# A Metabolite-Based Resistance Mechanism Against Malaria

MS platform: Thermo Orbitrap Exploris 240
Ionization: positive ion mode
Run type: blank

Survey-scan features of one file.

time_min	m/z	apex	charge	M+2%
0.74	725.5162	7.3e4	-	-
0.74	645.4644	6.9e4	2	-
0.74	535.3990	6.8e4	-	-
0.74	279.1586	6.3e4	-	-
0.74	637.4673	5.9e4	-	-
0.74	571.4277	5.4e4	2	-
0.74	153.0906	5.3e4	-	-
0.74	689.9918	5.2e4	-	-
0.74	615.4540	5.2e4	2	-
0.74	557.9139	5.2e4	-	-
0.74	681.9945	4.7e4	-	-
0.74	549.4145	4.5e4	-	-
0.74	341.2426	4.4e4	-	-
0.75	289.2731	1.0e5	-	-
0.75	277.1793	9.4e4	-	-
0.75	351.1793	9.4e4	-	-
0.75	306.2996	9.3e4	-	-
0.75	644.4930	9.3e4	-	-
0.75	366.3204	9.1e4	-	-
0.75	377.3252	8.8e4	-	-
0.75	231.1586	8.8e4	-	-
0.75	688.5189	8.7e4	-	-
0.75	376.3413	7.6e4	-	-
0.75	645.4966	7.1e4	-	-
0.75	364.1958	6.8e4	-	-
0.75	658.5085	6.6e4	-	-
0.75	741.6146	6.6e4	-	-
0.75	371.2548	6.6e4	-	-
0.75	755.6306	6.3e4	-	-
0.75	363.3095	6.3e4	-	-
0.75	174.9564	6.2e4	-	-
0.75	411.2498	6.0e4	-	-
0.75	175.9541	6.0e4	-	-
0.75	328.3202	5.8e4	-	-
0.75	731.6171	5.7e4	-	-
0.75	732.5449	5.6e4	-	-
0.75	702.5346	5.4e4	-	-
0.75	628.4982	5.2e4	-	-
0.75	513.3862	5.1e4	-	-
0.75	659.4793	5.1e4	-	-
0.75	354.3355	4.4e4	-	-
0.75	452.2996	4.2e4	-	-
0.75	149.0955	3.4e4	-	-
0.75	353.1950	3.4e4	-	-
0.75	464.3571	3.1e4	-	-
0.77	378.2112	1.0e5	-	-
0.77	450.3781	9.4e4	-	-
0.77	454.4973	9.1e4	-	-
0.77	171.1012	9.1e4	-	-
0.77	294.2421	8.9e4	-	-
0.77	352.3051	8.8e4	-	-
0.77	273.2207	8.6e4	-	-
0.77	418.3670	8.1e4	-	-
0.77	558.4195	8.0e4	-	-
0.77	598.5752	7.9e4	-	-
0.77	313.2730	7.4e4	-	-
0.77	418.3519	7.2e4	-	-
0.77	373.3100	6.9e4	-	-
0.77	213.1481	6.8e4	-	-
0.77	334.2945	5.4e4	-	-
0.77	396.3310	4.8e4	-	-
0.77	330.2632	4.6e4	-	-
0.77	367.2448	4.6e4	-	-
0.77	557.4121	4.6e4	-	-
0.77	676.5518	4.3e4	-	-
0.77	483.2730	4.3e4	-	-
0.77	476.3209	4.2e4	-	-
0.77	400.3048	3.6e4	-	-
0.77	216.9806	3.1e4	-	-
0.77	219.1738	2.9e4	-	-
0.77	454.3730	2.9e4	-	-
0.79	171.1376	8.8e4	-	-
0.79	277.2003	7.6e4	-	-
0.79	288.2528	7.6e4	-	-
0.79	388.2686	7.4e4	-	-
0.79	657.5445	7.2e4	-	-
0.79	291.2524	7.0e4	-	-
0.79	344.2425	6.8e4	-	-
0.79	570.5443	5.8e4	-	-
0.79	229.1986	5.7e4	-	-
0.79	368.2635	5.3e4	-	-
0.79	460.2682	5.2e4	-	-
0.79	387.3095	5.0e4	-	-
0.79	410.3466	4.8e4	-	-
0.79	198.1848	3.3e4	-	-
0.80	370.4034	9.8e4	-	-
0.80	216.1589	9.0e4	-	-
0.80	572.4503	8.4e4	-	-
0.80	359.1819	5.4e4	-	-
0.80	382.2791	3.9e4	-	-
0.80	394.3154	3.5e4	-	-
0.82	367.2680	8.4e4	-	-
0.82	334.2863	8.2e4	-	-
0.82	214.1796	7.2e4	-	-
0.82	326.3773	6.7e4	-	-
0.82	290.2835	6.7e4	-	-
0.82	442.3879	6.3e4	-	-
0.82	316.2115	5.5e4	-	-
0.82	324.2375	5.4e4	-	-
0.82	318.1904	4.2e4	-	-
0.82	296.2061	3.8e4	-	-
0.82	227.1273	3.6e4	-	-
0.82	178.1222	3.4e4	-	-
0.82	306.2784	3.3e4	-	-
0.83	200.1640	8.6e4	-	-
0.83	284.3305	6.0e4	-	-
0.83	342.3358	5.9e4	-	-
0.83	372.2374	5.8e4	-	-
0.83	326.3409	5.5e4	-	-
0.83	79.0414	5.0e4	-	-
0.83	207.1223	4.9e4	-	-
0.83	386.3257	4.8e4	-	-
0.83	458.4011	4.5e4	-	-
0.83	244.1538	4.5e4	-	-
0.83	322.3096	4.1e4	-	-
0.85	358.3672	7.8e4	-	-
0.85	312.3255	7.8e4	-	-
0.85	355.2107	6.7e4	-	-
0.85	212.1640	4.7e4	-	-
0.85	354.2841	4.3e4	-	-
0.86	186.1484	7.0e4	-	-
0.86	352.2320	6.2e4	-	-
0.86	230.1745	5.7e4	-	-
0.86	254.2836	5.5e4	-	-
0.86	288.1800	4.9e4	-	-
0.86	155.1063	3.2e4	-	-
0.89	401.2614	8.6e4	-	-
0.89	173.1362	4.9e4	-	-
0.91	79.3314	1.0e5	-	-
0.91	616.1757	9.9e4	-	-
0.91	209.1379	9.8e4	-	-
0.92	182.1899	9.3e4	-	-
0.92	198.1484	6.1e4	-	-
0.94	146.1535	1.0e5	-	-
0.94	143.9586	8.8e4	-	-
0.94	89.0595	8.7e4	-	-
0.94	222.1485	8.6e4	-	-
0.94	138.0911	8.6e4	-	-
0.94	198.1596	8.6e4	-	-
0.94	177.1118	8.2e4	-	-
0.94	73.0759	7.9e4	-	-
0.95	494.8106	9.3e4	-	-
0.95	188.9781	9.1e4	-	-
0.95	181.9879	7.7e4	-	-
0.97	284.1870	8.9e4	-	-
0.97	118.1224	8.1e4	-	-
0.97	225.1263	7.9e4	-	-
0.97	226.0117	7.7e4	-	-
0.97	210.1120	6.4e4	-	-
0.97	129.1020	5.4e4	-	-
0.97	192.1590	3.9e4	-	-
0.97	125.0707	3.6e4	-	-
0.97	328.2130	3.3e4	-	-
0.97	224.1277	3.2e4	-	-
0.97	285.2096	3.1e4	-	-
0.97	180.1015	2.8e4	-	-
0.97	124.0754	2.6e4	-	-
0.97	144.1380	2.6e4	-	-
0.97	556.5564	2.6e4	-	-
0.97	168.0685	2.6e4	-	-
0.97	196.1327	2.5e4	-	-
0.97	103.1227	2.4e4	-	-
0.97	128.0703	2.4e4	-	-
0.97	170.1285	2.3e4	-	-
0.97	183.1124	2.3e4	-	-
0.97	208.1539	2.1e4	-	-
0.97	146.1172	2.1e4	-	-
0.97	549.4696	1.9e4	-	-
0.97	155.1176	1.9e4	-	-
0.97	169.0968	1.7e4	-	-
0.97	117.1384	1.7e4	-	-
0.97	354.9313	1.6e4	-	-
0.97	126.0547	1.6e4	-	-
0.97	200.1641	1.6e4	-	-
0.97	121.0871	1.4e4	-	-
0.98	582.5806	9.1e4	1	-
0.98	69.0446	6.8e4	-	-
0.98	139.0499	5.5e4	-	-
0.98	89.1071	3.9e4	-	-
0.98	172.1693	3.8e4	-	-
0.98	174.1485	3.2e4	-	-
0.98	721.5052	2.9e4	1	-
0.98	185.1644	2.5e4	-	-
0.98	201.9753	2.4e4	-	-
0.98	157.1332	2.0e4	-	-
0.98	179.1175	1.8e4	-	-
0.98	470.4558	1.1e4	-	-
1.00	163.1227	3.8e4	-	-
1.00	134.1173	3.5e4	-	-
1.00	189.0520	3.4e4	-	-
1.00	152.0703	2.2e4	-	-
1.00	110.0598	2.1e4	-	-
1.00	123.1028	1.9e4	-	-
1.00	177.9513	1.1e4	-	-
1.00	224.9880	1.1e4	-	-
1.02	185.9884	5.3e4	-	-
1.02	388.3162	4.2e4	-	-
1.02	145.1332	2.6e4	-	-
1.02	502.3152	2.3e4	-	-
1.02	268.1036	1.7e4	-	-
